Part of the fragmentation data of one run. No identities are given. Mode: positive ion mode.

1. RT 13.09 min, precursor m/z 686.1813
mz[223.0615]=784; mz[225.0424]=628; mz[226.0410]=228
mz[268.9839]=156; mz[281.0499]=189; mz[283.0273]=232
mz[285.0087]=456; mz[286.0072]=153; mz[297.0835]=194
mz[299.0592]=1000; mz[355.0673]=848; mz[356.0694]=339
mz[357.0710]=184; mz[371.0986]=857; mz[372.0998]=681
mz[373.0887]=253; mz[429.0825]=181; mz[683.3975]=248

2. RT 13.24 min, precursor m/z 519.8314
mz[89.0627]=453; mz[119.0885]=495; mz[133.0838]=1000
mz[175.1014]=337; mz[188.1067]=326; mz[199.1225]=537
mz[221.1353]=337; mz[233.1852]=495; mz[290.8256]=926
mz[327.1943]=453; mz[452.7675]=389; mz[453.2768]=432
mz[503.3004]=516; mz[509.3428]=568; mz[511.3223]=769
mz[511.8284]=811; mz[517.3481]=411; mz[518.3026]=610

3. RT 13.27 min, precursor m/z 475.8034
mz[89.0581]=1000; mz[125.0565]=219; mz[133.0853]=438
mz[193.1224]=275; mz[210.1143]=363; mz[233.1936]=250
mz[254.1395]=337; mz[270.1457]=231; mz[408.7475]=188
mz[409.2573]=250; mz[411.2299]=250; mz[451.2219]=294
mz[459.2789]=650; mz[464.8145]=694; mz[465.3067]=275
mz[467.2925]=669; mz[473.3290]=344; mz[475.8087]=294

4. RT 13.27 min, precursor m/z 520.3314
mz[89.0573]=677; mz[133.0844]=740; mz[228.1310]=354
mz[233.1777]=615; mz[298.1687]=490; mz[363.1818]=510
mz[377.0203]=375; mz[433.7609]=469; mz[451.2316]=354
mz[452.7582]=510; mz[453.2778]=542; mz[483.2749]=396
mz[503.3133]=1000; mz[504.3094]=354; mz[508.8442]=729
mz[511.8160]=406; mz[517.3659]=531; mz[520.3246]=760

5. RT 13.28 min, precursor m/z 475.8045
mz[89.0586]=301; mz[121.0637]=231; mz[133.0863]=403
mz[177.1112]=556; mz[188.1000]=167; mz[209.1079]=176
mz[260.1741]=171; mz[276.1540]=185; mz[304.2045]=199
mz[326.2076]=245; mz[411.2340]=190; mz[412.2312]=333
mz[441.2230]=171; mz[459.2788]=1000; mz[460.2816]=176
mz[464.8141]=213; mz[467.2866]=352; mz[467.7773]=171

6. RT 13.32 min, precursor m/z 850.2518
mz[167.0547]=139; mz[223.0630]=265; mz[225.0426]=508
mz[285.0080]=557; mz[297.0837]=191; mz[299.0610]=776
mz[300.0609]=166; mz[355.0695]=856; mz[356.0696]=261
mz[359.0276]=349; mz[371.1005]=1000; mz[372.0999]=345
mz[373.0981]=217; mz[429.0917]=190; mz[445.1201]=400
mz[446.1165]=178; mz[846.5273]=685; mz[847.5328]=210

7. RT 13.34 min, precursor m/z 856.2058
mz[225.0419]=551; mz[226.0411]=339; mz[266.9998]=330
mz[286.0066]=307; mz[299.0627]=434; mz[301.0566]=475
mz[355.0688]=750; mz[356.0681]=564; mz[357.0653]=621
mz[361.0219]=403; mz[371.0982]=324; mz[372.0994]=510
mz[373.0968]=1000; mz[445.1186]=358; mz[446.1171]=292
mz[447.1149]=517; mz[713.4385]=330; mz[856.2095]=911

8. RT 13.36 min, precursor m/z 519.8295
mz[87.0424]=842; mz[89.0611]=526; mz[144.0778]=526
mz[166.0900]=566; mz[177.1081]=921; mz[190.8981]=631
mz[265.1696]=829; mz[270.1411]=487; mz[452.7811]=566
mz[503.2903]=881; mz[504.3138]=881; mz[511.3173]=1000
mz[511.8232]=592; mz[512.3090]=553; mz[517.3625]=684
mz[517.8499]=684; mz[518.3253]=579; mz[519.8267]=960

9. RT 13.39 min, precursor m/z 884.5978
mz[89.0618]=65; mz[133.0842]=36; mz[147.0801]=35
mz[165.0911]=36; mz[199.1027]=24; mz[233.1904]=116
mz[259.2066]=35; mz[277.2220]=77; mz[581.3736]=27
mz[595.3350]=27; mz[669.4117]=27; mz[713.4472]=326
mz[714.4523]=147; mz[715.4531]=58; mz[757.4783]=39
mz[867.5588]=39; mz[867.5940]=31; mz[884.5946]=1000

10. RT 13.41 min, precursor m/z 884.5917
mz[89.0597]=64; mz[119.0865]=23; mz[121.0629]=34
mz[133.0850]=81; mz[135.0828]=33; mz[149.0991]=27
mz[175.0953]=29; mz[177.1158]=40; mz[233.1891]=125
mz[277.2142]=88; mz[283.2652]=22; mz[713.4417]=368
mz[714.4421]=102; mz[715.4529]=83; mz[757.4690]=39
mz[867.5729]=79; mz[868.5742]=29; mz[884.5963]=1000

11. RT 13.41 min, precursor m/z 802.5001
mz[171.0613]=33; mz[188.0693]=19; mz[243.1162]=20
mz[246.1034]=17; mz[287.1446]=26; mz[303.1417]=18
mz[321.2442]=17; mz[331.1691]=19; mz[375.1951]=30
mz[435.2142]=20; mz[479.2454]=22; mz[523.2717]=26
mz[551.2935]=20; mz[669.4189]=47; mz[730.4039]=17
mz[798.5426]=97; mz[799.5441]=45; mz[802.5021]=1000

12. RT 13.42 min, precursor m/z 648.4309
mz[121.0639]=142; mz[133.0835]=96; mz[165.0904]=116
mz[202.0765]=119; mz[204.9876]=102; mz[205.1086]=158
mz[233.1864]=287; mz[277.2154]=208; mz[339.2016]=149
mz[370.7890]=99; mz[456.2486]=109; mz[581.3672]=304
mz[582.3696]=125; mz[603.4193]=142; mz[627.5654]=149
mz[640.9164]=106; mz[645.3728]=155; mz[648.4325]=1000

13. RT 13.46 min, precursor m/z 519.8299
mz[121.0638]=722; mz[133.0894]=367; mz[147.0756]=422
mz[165.0982]=645; mz[166.0970]=389; mz[177.1128]=944
mz[233.1892]=411; mz[243.1236]=456; mz[254.1427]=600
mz[277.2160]=489; mz[348.2173]=544; mz[358.8231]=500
mz[455.2593]=667; mz[503.3038]=944; mz[509.3421]=422
mz[511.8246]=789; mz[517.3577]=1000; mz[518.3151]=389

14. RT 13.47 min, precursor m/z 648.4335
mz[121.0662]=214; mz[131.0705]=158; mz[163.1131]=118
mz[165.0916]=158; mz[177.1069]=204; mz[221.1411]=102
mz[233.1877]=339; mz[277.2068]=237; mz[353.2141]=115
mz[456.7889]=118; mz[481.2606]=125; mz[547.8109]=105
mz[581.3637]=214; mz[603.3987]=102; mz[645.3569]=151
mz[645.3967]=197; mz[646.3554]=105; mz[648.4286]=1000

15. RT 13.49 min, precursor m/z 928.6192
mz[89.0643]=92; mz[131.0625]=53; mz[133.0847]=56
mz[147.0770]=56; mz[177.1111]=85; mz[215.1547]=86
mz[233.1880]=204; mz[257.1382]=66; mz[625.3993]=71
mz[679.4525]=53; mz[694.5822]=60; mz[757.4733]=1000
mz[758.4750]=417; mz[759.4728]=169; mz[845.5268]=57
mz[911.6083]=130; mz[912.5912]=103; mz[928.6193]=663

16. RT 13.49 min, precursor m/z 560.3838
mz[87.0368]=396; mz[121.0639]=1000; mz[133.0858]=458
mz[147.0780]=312; mz[159.0980]=437; mz[177.1096]=635
mz[190.9024]=333; mz[193.1139]=323; mz[233.1707]=656
mz[233.1893]=698; mz[309.1830]=635; mz[310.3043]=469
mz[321.2430]=364; mz[359.2053]=385; mz[439.2488]=312
mz[515.3771]=323; mz[552.8623]=594; mz[558.3211]=448

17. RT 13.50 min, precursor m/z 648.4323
mz[89.0595]=234; mz[117.0559]=98; mz[134.0835]=110
mz[165.0886]=92; mz[175.0878]=86; mz[177.1041]=329
mz[227.0407]=110; mz[233.1958]=231; mz[240.0821]=89
mz[277.2188]=107; mz[321.2346]=205; mz[480.7002]=95
mz[494.2794]=89; mz[581.3715]=531; mz[582.3605]=151
mz[645.3743]=92; mz[645.8998]=92; mz[648.4282]=1000

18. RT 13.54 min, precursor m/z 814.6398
mz[120.0725]=28; mz[165.0903]=36; mz[231.1733]=30
mz[233.1888]=71; mz[234.1973]=36; mz[235.9662]=31
mz[277.2116]=107; mz[283.2617]=1000; mz[284.2638]=250
mz[284.8119]=30; mz[285.2681]=49; mz[670.4117]=24
mz[686.4810]=27; mz[737.5167]=29; mz[757.4662]=47
mz[758.4647]=65; mz[811.5240]=28; mz[814.6418]=739

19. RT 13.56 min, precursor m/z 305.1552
mz[91.0560]=27; mz[95.0155]=25; mz[152.9935]=27
mz[303.1396]=143; mz[305.1557]=1000

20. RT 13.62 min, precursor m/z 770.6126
mz[89.0596]=30; mz[147.0762]=33; mz[165.0892]=58
mz[225.0480]=28; mz[233.1894]=38; mz[261.1874]=34
mz[277.2117]=28; mz[283.2624]=1000; mz[284.2656]=177
mz[379.0638]=43; mz[491.6749]=30; mz[525.3784]=30
mz[566.3307]=28; mz[581.3752]=40; mz[713.4466]=71
mz[714.4435]=85; mz[767.5231]=39; mz[770.6143]=619

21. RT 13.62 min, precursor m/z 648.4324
mz[81.0296]=133; mz[87.0429]=221; mz[135.0801]=142
mz[177.1191]=234; mz[233.1936]=319; mz[273.1960]=243
mz[277.2173]=274; mz[337.1601]=181; mz[395.1980]=155
mz[401.2648]=168; mz[445.2758]=173; mz[508.2596]=164
mz[515.0450]=168; mz[567.3521]=146; mz[581.3650]=566
mz[582.3751]=199; mz[645.3588]=146; mz[648.4317]=1000

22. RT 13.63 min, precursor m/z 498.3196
mz[89.0609]=52; mz[147.0793]=33; mz[158.9583]=27
mz[171.0600]=28; mz[210.1176]=81; mz[221.1324]=30
mz[233.1848]=53; mz[254.1441]=52; mz[290.6871]=35
mz[304.1974]=45; mz[315.2162]=28; mz[427.3018]=29
mz[453.2704]=31; mz[494.3088]=44; mz[495.2564]=48
mz[495.3185]=1000; mz[495.3770]=45; mz[496.3307]=270

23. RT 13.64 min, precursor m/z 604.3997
mz[121.0633]=192; mz[129.9860]=103; mz[133.0849]=109
mz[196.9792]=100; mz[205.1079]=128; mz[221.1363]=103
mz[233.1812]=176; mz[259.2052]=137; mz[277.0872]=94
mz[277.2101]=100; mz[278.2138]=140; mz[321.2352]=128
mz[359.1931]=112; mz[522.3079]=128; mz[537.3405]=237
mz[538.3417]=125; mz[566.8450]=115; mz[604.4076]=1000

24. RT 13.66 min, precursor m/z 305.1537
mz[87.9768]=22; mz[158.9654]=17; mz[167.0067]=28
mz[207.1058]=42; mz[212.2374]=34; mz[288.1348]=21
mz[303.1415]=126; mz[305.1550]=1000

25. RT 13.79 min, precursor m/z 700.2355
mz[223.0625]=238; mz[225.0436]=519; mz[281.0493]=153
mz[283.0281]=142; mz[285.0120]=259; mz[297.0804]=296
mz[299.0592]=616; mz[300.0626]=177; mz[355.0705]=540
mz[356.0680]=195; mz[357.0662]=138; mz[359.0292]=252
mz[371.1006]=1000; mz[372.1016]=402; mz[373.1085]=192
mz[445.1220]=470; mz[446.1204]=164; mz[697.4131]=197

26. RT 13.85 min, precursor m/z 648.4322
mz[117.0906]=106; mz[140.0587]=130; mz[208.8885]=103
mz[233.1498]=110; mz[233.1906]=199; mz[234.2042]=110
mz[277.2166]=126; mz[389.2438]=113; mz[478.2817]=179
mz[478.7804]=176; mz[481.2551]=123; mz[522.3077]=100
mz[581.3598]=379; mz[582.3724]=262; mz[603.8994]=130
mz[645.3759]=126; mz[645.4898]=159; mz[648.4381]=1000

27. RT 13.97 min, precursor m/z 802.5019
mz[133.0799]=18; mz[172.0777]=17; mz[175.1326]=22
mz[215.0876]=35; mz[233.1896]=19; mz[262.0988]=16
mz[287.1463]=66; mz[331.1696]=40; mz[435.2215]=29
mz[463.2668]=38; mz[523.2703]=34; mz[551.3030]=33
mz[669.4113]=71; mz[670.4185]=29; mz[798.5459]=116
mz[799.5551]=37; mz[800.4684]=24; mz[802.5024]=1000

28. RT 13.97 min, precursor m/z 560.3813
mz[133.0843]=386; mz[221.1361]=158; mz[233.1887]=191
mz[237.1047]=129; mz[246.0677]=112; mz[252.1701]=182
mz[277.1587]=125; mz[277.2154]=205; mz[305.1136]=125
mz[321.2371]=152; mz[323.7267]=129; mz[403.2430]=149
mz[456.7939]=106; mz[493.3191]=139; mz[500.8034]=106
mz[544.8566]=112; mz[557.3561]=139; mz[560.3828]=1000

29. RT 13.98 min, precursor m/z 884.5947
mz[89.0612]=84; mz[133.0843]=75; mz[147.0789]=34
mz[149.0939]=39; mz[233.1890]=91; mz[234.1957]=23
mz[277.2135]=83; mz[327.1926]=23; mz[463.2493]=27
mz[713.4432]=271; mz[714.4515]=109; mz[715.4407]=26
mz[757.4759]=35; mz[758.4894]=25; mz[867.5591]=37
mz[868.5781]=20; mz[869.5728]=34; mz[884.5940]=1000

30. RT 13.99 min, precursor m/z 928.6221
mz[121.0625]=122; mz[167.0591]=160; mz[223.0591]=170
mz[225.0426]=233; mz[233.1869]=156; mz[277.2203]=216
mz[285.0140]=233; mz[299.0604]=558; mz[355.0697]=575
mz[359.0275]=275; mz[371.0972]=385; mz[372.0959]=293
mz[373.0993]=153; mz[429.0928]=268; mz[445.1219]=281
mz[757.4686]=583; mz[758.4670]=195; mz[928.6202]=1000

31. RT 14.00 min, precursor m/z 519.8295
mz[89.0601]=1000; mz[133.0855]=257; mz[144.0777]=386
mz[166.0911]=240; mz[177.1076]=415; mz[209.1226]=263
mz[210.1171]=357; mz[221.1370]=386; mz[233.1901]=257
mz[243.1498]=263; mz[265.1711]=339; mz[276.1550]=310
mz[277.2133]=304; mz[452.7686]=374; mz[456.2589]=281
mz[509.3492]=327; mz[511.3236]=398; mz[511.8218]=866

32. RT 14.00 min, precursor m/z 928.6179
mz[223.0633]=339; mz[225.0420]=438; mz[285.0082]=363
mz[299.0638]=652; mz[300.0584]=205; mz[355.0677]=537
mz[356.0700]=376; mz[359.0261]=368; mz[371.0986]=1000
mz[372.1026]=333; mz[373.0995]=337; mz[429.0864]=332
mz[430.0971]=195; mz[445.1164]=281; mz[446.1177]=277
mz[447.1177]=198; mz[757.4678]=451; mz[928.6208]=631

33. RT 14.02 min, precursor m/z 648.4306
mz[89.0658]=110; mz[173.0434]=110; mz[215.9986]=154
mz[233.1869]=193; mz[277.2124]=252; mz[310.8295]=150
mz[331.2250]=114; mz[365.2702]=165; mz[369.9886]=110
mz[506.4500]=106; mz[581.3721]=1000; mz[582.3766]=134
mz[582.4067]=106; mz[603.4018]=189; mz[637.8848]=130
mz[645.3790]=165; mz[646.3776]=157; mz[648.4301]=996

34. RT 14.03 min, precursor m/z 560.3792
mz[121.0463]=97; mz[133.0838]=260; mz[177.1096]=150
mz[199.1274]=153; mz[216.9147]=136; mz[226.9477]=153
mz[233.1803]=124; mz[268.1987]=97; mz[277.2097]=195
mz[377.2152]=121; mz[386.9752]=106; mz[488.2887]=97
mz[493.3206]=121; mz[515.3536]=133; mz[547.3259]=168
mz[552.8643]=133; mz[553.3409]=97; mz[560.3811]=1000

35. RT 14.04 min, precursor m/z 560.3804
mz[89.0572]=212; mz[90.9776]=163; mz[161.0763]=151
mz[177.1121]=159; mz[186.1151]=151; mz[199.1288]=127
mz[221.1365]=192; mz[233.1897]=400; mz[281.2945]=237
mz[287.1680]=135; mz[403.2229]=163; mz[422.2231]=135
mz[427.3148]=135; mz[493.3137]=204; mz[499.2771]=151
mz[552.8637]=151; mz[555.8470]=245; mz[560.3774]=1000

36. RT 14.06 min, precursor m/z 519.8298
mz[89.0597]=859; mz[133.0864]=719; mz[177.1109]=963
mz[190.8971]=682; mz[216.9215]=467; mz[277.2170]=691
mz[367.7551]=402; mz[453.2741]=383; mz[455.2607]=813
mz[503.3036]=1000; mz[504.3080]=654; mz[508.8438]=383
mz[511.3152]=635; mz[511.8157]=607; mz[516.3804]=533
mz[517.3420]=458; mz[517.3776]=570; mz[519.8303]=467

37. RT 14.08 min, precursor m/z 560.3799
mz[121.0596]=150; mz[133.0856]=354; mz[165.0931]=82
mz[177.1208]=102; mz[184.8926]=94; mz[188.0980]=96
mz[233.1860]=116; mz[277.0785]=94; mz[277.2168]=94
mz[315.1878]=99; mz[346.2432]=119; mz[447.2536]=178
mz[456.2709]=136; mz[499.2845]=113; mz[515.3463]=139
mz[547.3136]=88; mz[552.8639]=130; mz[560.3795]=1000

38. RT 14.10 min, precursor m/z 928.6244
mz[87.0420]=93; mz[89.0588]=159; mz[121.0659]=122
mz[122.0673]=73; mz[133.0862]=147; mz[233.1835]=313
mz[234.1928]=102; mz[277.2148]=83; mz[311.2924]=1000
mz[312.2973]=221; mz[371.1061]=74; mz[625.3878]=74
mz[757.4625]=454; mz[758.4736]=191; mz[759.4769]=189
mz[801.4948]=71; mz[911.6105]=82; mz[928.6242]=702

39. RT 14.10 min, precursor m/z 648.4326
mz[89.0584]=120; mz[147.0831]=165; mz[165.0913]=150
mz[177.1058]=139; mz[195.9790]=135; mz[205.1029]=154
mz[233.1895]=199; mz[265.1708]=117; mz[265.9751]=124
mz[275.2355]=117; mz[311.1315]=147; mz[508.2972]=124
mz[581.3598]=808; mz[582.3675]=203; mz[611.9092]=124
mz[645.3677]=135; mz[646.3987]=117; mz[648.4362]=1000

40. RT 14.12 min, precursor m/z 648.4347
mz[133.0813]=170; mz[144.9851]=93; mz[161.0766]=81
mz[175.0903]=127; mz[226.9534]=146; mz[233.1885]=118
mz[277.2200]=300; mz[279.2202]=96; mz[359.2468]=111
mz[385.3198]=93; mz[481.2606]=195; mz[535.9090]=87
mz[581.3721]=728; mz[582.3680]=111; mz[645.0181]=99
mz[645.3608]=93; mz[646.3666]=105; mz[648.4412]=1000

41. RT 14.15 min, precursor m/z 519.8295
mz[89.0576]=1000; mz[121.0653]=572; mz[133.0850]=365
mz[147.0771]=290; mz[177.1085]=317; mz[233.1889]=552
mz[254.1415]=497; mz[265.1682]=269; mz[277.2142]=365
mz[326.2018]=262; mz[452.7719]=655; mz[456.2488]=290
mz[503.3122]=455; mz[508.8445]=634; mz[511.3078]=607
mz[511.8275]=697; mz[512.3107]=331; mz[517.3500]=283

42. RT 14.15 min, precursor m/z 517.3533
mz[89.0599]=328; mz[121.0623]=374; mz[131.0692]=328
mz[133.0856]=748; mz[149.0967]=320; mz[175.0947]=481
mz[209.1311]=343; mz[221.1520]=305; mz[233.1911]=320
mz[243.1577]=290; mz[276.1562]=328; mz[315.1863]=366
mz[322.2456]=328; mz[371.2341]=343; mz[393.2117]=282
mz[397.2371]=405; mz[455.2548]=496; mz[515.3542]=1000

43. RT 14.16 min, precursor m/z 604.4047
mz[89.0622]=55; mz[90.9866]=43; mz[171.1353]=47
mz[199.0976]=62; mz[209.1153]=50; mz[233.1887]=130
mz[234.1862]=50; mz[277.2131]=99; mz[323.7323]=49
mz[337.7293]=49; mz[365.2736]=55; mz[447.2574]=67
mz[500.3077]=75; mz[537.3470]=182; mz[538.3461]=99
mz[597.8849]=68; mz[601.3430]=70; mz[604.4075]=1000

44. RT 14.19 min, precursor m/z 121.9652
mz[121.0656]=229; mz[121.9654]=1000

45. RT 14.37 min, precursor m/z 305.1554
mz[91.0363]=36; mz[113.0557]=45; mz[170.9635]=27
mz[212.2379]=33; mz[303.1346]=122; mz[305.1567]=1000

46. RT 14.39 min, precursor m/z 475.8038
mz[89.0601]=923; mz[121.0651]=1000; mz[133.0857]=880
mz[166.0916]=342; mz[177.1118]=624; mz[188.0993]=333
mz[210.1183]=367; mz[232.1275]=539; mz[233.1940]=393
mz[276.1548]=342; mz[277.2147]=470; mz[304.1967]=453
mz[309.1944]=359; mz[412.2289]=402; mz[459.2784]=957
mz[465.8319]=444; mz[473.2783]=342; mz[475.8041]=863

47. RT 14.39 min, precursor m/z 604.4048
mz[89.0443]=113; mz[89.0594]=230; mz[133.0859]=189
mz[147.0723]=124; mz[195.9779]=110; mz[265.9646]=151
mz[277.2037]=134; mz[414.2660]=103; mz[478.2877]=107
mz[491.2785]=179; mz[501.2942]=113; mz[537.3450]=381
mz[538.3467]=117; mz[540.8403]=100; mz[559.3761]=120
mz[569.3132]=113; mz[600.3456]=137; mz[604.4053]=1000

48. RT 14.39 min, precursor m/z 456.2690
mz[89.0649]=49; mz[144.0768]=55; mz[166.0856]=93
mz[177.1102]=47; mz[202.0808]=55; mz[241.1290]=55
mz[254.1385]=53; mz[319.0890]=47; mz[342.1902]=58
mz[348.7087]=49; mz[375.2063]=55; mz[389.2190]=136
mz[389.7261]=53; mz[390.9850]=60; mz[425.1224]=64
mz[445.2685]=135; mz[453.7761]=107; mz[456.2686]=1000

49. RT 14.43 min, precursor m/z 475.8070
mz[89.0586]=838; mz[133.0869]=580; mz[144.0756]=366
mz[177.1099]=489; mz[191.1082]=220; mz[209.1153]=296
mz[226.9492]=204; mz[232.1264]=328; mz[233.1927]=226
mz[239.1451]=210; mz[321.2564]=199; mz[327.2048]=204
mz[411.2194]=392; mz[459.2812]=1000; mz[464.8127]=543
mz[467.2893]=537; mz[467.7932]=349; mz[468.2948]=242

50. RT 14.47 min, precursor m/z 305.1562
mz[129.9979]=13; mz[212.2409]=32; mz[213.9813]=27
mz[247.2283]=38; mz[303.1061]=20; mz[303.1396]=133
mz[305.1564]=1000

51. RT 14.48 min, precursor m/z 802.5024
mz[155.0640]=23; mz[171.0619]=20; mz[199.0920]=38
mz[215.0866]=20; mz[287.1479]=23; mz[311.2935]=38
mz[331.1701]=26; mz[375.2001]=37; mz[463.2514]=21
mz[551.3028]=36; mz[595.3234]=21; mz[669.4294]=36
mz[729.3976]=54; mz[781.5200]=27; mz[798.5466]=94
mz[798.6357]=24; mz[799.5483]=40; mz[802.5010]=1000

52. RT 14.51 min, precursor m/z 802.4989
mz[133.0829]=19; mz[165.0860]=18; mz[183.0995]=18
mz[199.0881]=35; mz[233.1926]=21; mz[271.1482]=30
mz[287.1426]=22; mz[303.1404]=28; mz[311.2899]=20
mz[463.2523]=32; mz[523.2737]=29; mz[551.3024]=36
mz[669.4229]=53; mz[729.3983]=37; mz[798.5429]=64
mz[799.5499]=67; mz[800.5706]=22; mz[802.4999]=1000

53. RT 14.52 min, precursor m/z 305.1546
mz[91.0544]=46; mz[92.0541]=31; mz[98.9161]=43
mz[170.9861]=26; mz[212.2375]=46; mz[249.1277]=20
mz[303.1409]=42; mz[303.3322]=19; mz[305.1540]=1000

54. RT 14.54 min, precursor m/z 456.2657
mz[87.0394]=75; mz[89.0584]=148; mz[119.0438]=73
mz[144.0772]=83; mz[218.0976]=78; mz[233.1855]=108
mz[243.1274]=86; mz[262.1390]=94; mz[282.1783]=132
mz[389.2179]=234; mz[389.7098]=142; mz[390.2287]=78
mz[442.2789]=75; mz[445.2666]=121; mz[451.2252]=91
mz[453.1996]=126; mz[454.2372]=108; mz[456.2713]=1000

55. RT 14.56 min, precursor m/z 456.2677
mz[89.0585]=83; mz[113.1312]=48; mz[119.0847]=71
mz[133.0836]=53; mz[144.0761]=79; mz[204.1017]=62
mz[233.1870]=48; mz[304.1923]=65; mz[389.7127]=57
mz[398.7231]=57; mz[407.1984]=50; mz[445.2798]=109
mz[445.7922]=73; mz[452.2390]=54; mz[453.2092]=127
mz[454.2262]=69; mz[454.2985]=91; mz[456.2692]=1000

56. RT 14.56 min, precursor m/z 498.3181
mz[90.9757]=113; mz[133.0842]=127; mz[134.0909]=67
mz[158.9615]=133; mz[166.0885]=78; mz[177.1117]=156
mz[188.1022]=95; mz[226.9498]=470; mz[254.1379]=64
mz[277.2073]=74; mz[278.2126]=65; mz[326.2109]=102
mz[362.9265]=144; mz[433.2369]=107; mz[489.8063]=88
mz[495.3167]=1000; mz[496.3185]=280; mz[498.3184]=62

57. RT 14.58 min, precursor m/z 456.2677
mz[89.0581]=168; mz[133.0966]=53; mz[144.0796]=60
mz[177.1094]=49; mz[195.1217]=44; mz[210.1153]=59
mz[226.1160]=41; mz[232.1275]=53; mz[252.8694]=51
mz[272.1706]=47; mz[278.2240]=66; mz[282.1808]=53
mz[304.6909]=53; mz[389.2101]=147; mz[407.2046]=104
mz[445.7666]=54; mz[453.7982]=109; mz[456.2651]=1000

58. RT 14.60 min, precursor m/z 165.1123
mz[107.0605]=250; mz[108.0638]=17; mz[123.0880]=15
mz[124.0862]=195; mz[148.0864]=560; mz[149.0858]=39
mz[165.1109]=1000

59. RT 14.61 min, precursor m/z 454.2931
mz[121.0641]=539; mz[133.0863]=687; mz[146.0973]=304
mz[166.0898]=270; mz[177.1187]=356; mz[210.1264]=261
mz[221.1362]=252; mz[232.1295]=313; mz[233.1930]=469
mz[248.1283]=252; mz[316.1616]=235; mz[353.2384]=270
mz[386.7408]=383; mz[393.2035]=417; mz[445.2762]=348
mz[445.7798]=313; mz[451.2189]=296; mz[451.2989]=1000

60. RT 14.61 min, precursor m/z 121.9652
mz[121.0537]=27; mz[121.9643]=1000

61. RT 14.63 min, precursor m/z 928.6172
mz[89.0604]=197; mz[121.0642]=51; mz[133.0832]=63
mz[135.0798]=51; mz[158.9633]=59; mz[177.1128]=51
mz[219.1206]=53; mz[226.9718]=67; mz[233.1879]=150
mz[234.8858]=51; mz[277.2152]=120; mz[284.9073]=57
mz[354.2335]=51; mz[362.9272]=57; mz[363.1522]=51
mz[785.8524]=57; mz[912.6228]=67; mz[928.6177]=1000

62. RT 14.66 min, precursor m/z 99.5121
mz[76.9339]=27; mz[78.9994]=44; mz[84.9473]=23
mz[88.0044]=303; mz[89.0019]=39; mz[91.9326]=37
mz[93.9528]=37; mz[96.0103]=39; mz[97.0096]=1000
mz[98.0081]=192

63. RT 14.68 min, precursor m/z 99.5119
mz[74.9380]=27; mz[78.9955]=67; mz[88.0041]=281
mz[88.9988]=112; mz[92.9460]=43; mz[94.9460]=24
mz[97.0092]=1000; mz[98.0062]=194

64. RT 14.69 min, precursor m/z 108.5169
mz[77.9991]=263; mz[81.0268]=168; mz[86.0096]=255
mz[87.0050]=1000; mz[88.0058]=168; mz[91.9416]=168
mz[95.0120]=197; mz[96.0064]=649; mz[97.0120]=219
mz[98.0145]=584; mz[98.9603]=212; mz[100.9455]=190
mz[106.0136]=109

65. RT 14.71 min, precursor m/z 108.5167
mz[77.9974]=60; mz[86.0055]=53; mz[87.0039]=1000
mz[88.0253]=58; mz[95.0106]=64; mz[96.0099]=836
mz[97.0077]=66; mz[98.0169]=60; mz[99.0130]=91
mz[99.9464]=27; mz[105.0130]=139; mz[105.0283]=66
mz[106.0146]=60

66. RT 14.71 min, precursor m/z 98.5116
mz[78.9965]=87; mz[86.0052]=51; mz[87.0043]=1000
mz[87.9627]=56; mz[88.0051]=102; mz[96.0085]=454
mz[96.1060]=39; mz[97.0095]=546

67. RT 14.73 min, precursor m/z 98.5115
mz[74.9423]=25; mz[77.9991]=58; mz[82.9980]=22
mz[87.0042]=778; mz[88.0055]=90; mz[95.0115]=42
mz[96.0084]=1000; mz[97.0091]=199

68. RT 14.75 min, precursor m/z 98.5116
mz[77.9995]=25; mz[86.0051]=38; mz[87.0044]=994
mz[87.0429]=29; mz[87.1158]=29; mz[88.0048]=61
mz[96.0087]=1000; mz[97.0110]=83

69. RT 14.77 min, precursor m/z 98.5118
mz[76.9971]=32; mz[78.0003]=47; mz[86.0060]=65
mz[87.0040]=1000; mz[88.0027]=35; mz[90.9482]=100
mz[96.0087]=563; mz[97.0096]=293

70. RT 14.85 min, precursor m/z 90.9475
mz[78.9979]=156; mz[87.0038]=1000; mz[88.0072]=235
mz[88.0212]=229

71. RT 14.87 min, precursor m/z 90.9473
mz[77.9965]=256; mz[79.0174]=376; mz[86.0262]=304
mz[87.0048]=1000; mz[88.0029]=912; mz[88.0268]=248
mz[88.0390]=240; mz[90.9487]=224

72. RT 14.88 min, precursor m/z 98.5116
mz[77.9999]=47; mz[86.0066]=60; mz[87.0038]=1000
mz[90.9493]=27; mz[95.0099]=45; mz[96.0088]=666

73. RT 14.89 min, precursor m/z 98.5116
mz[77.9999]=53; mz[87.0037]=1000; mz[87.0782]=25
mz[90.9492]=31; mz[96.0090]=802; mz[97.0095]=22

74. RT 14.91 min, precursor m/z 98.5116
mz[77.9982]=49; mz[86.0059]=37; mz[87.0044]=863
mz[90.9471]=61; mz[95.0102]=20; mz[96.0090]=1000

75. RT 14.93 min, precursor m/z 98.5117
mz[77.9977]=21; mz[87.0040]=1000; mz[87.1089]=22
mz[90.9456]=80; mz[95.0085]=39; mz[96.0090]=881
mz[97.0098]=54

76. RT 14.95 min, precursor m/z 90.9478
mz[74.9346]=25; mz[87.0042]=1000; mz[88.9326]=32
mz[88.9508]=24; mz[89.0000]=39; mz[90.9478]=341

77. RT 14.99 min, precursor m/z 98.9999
mz[78.0009]=83; mz[78.9983]=32; mz[86.0046]=187
mz[87.0041]=1000; mz[87.0420]=21; mz[88.0009]=40
mz[89.0064]=39; mz[90.0004]=27; mz[90.9479]=60
mz[96.0093]=383; mz[97.0096]=205

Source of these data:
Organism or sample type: Citrus sinensis
MS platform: maXis 4G
Run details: material: leaf; extract: ethanol (100%)
Study: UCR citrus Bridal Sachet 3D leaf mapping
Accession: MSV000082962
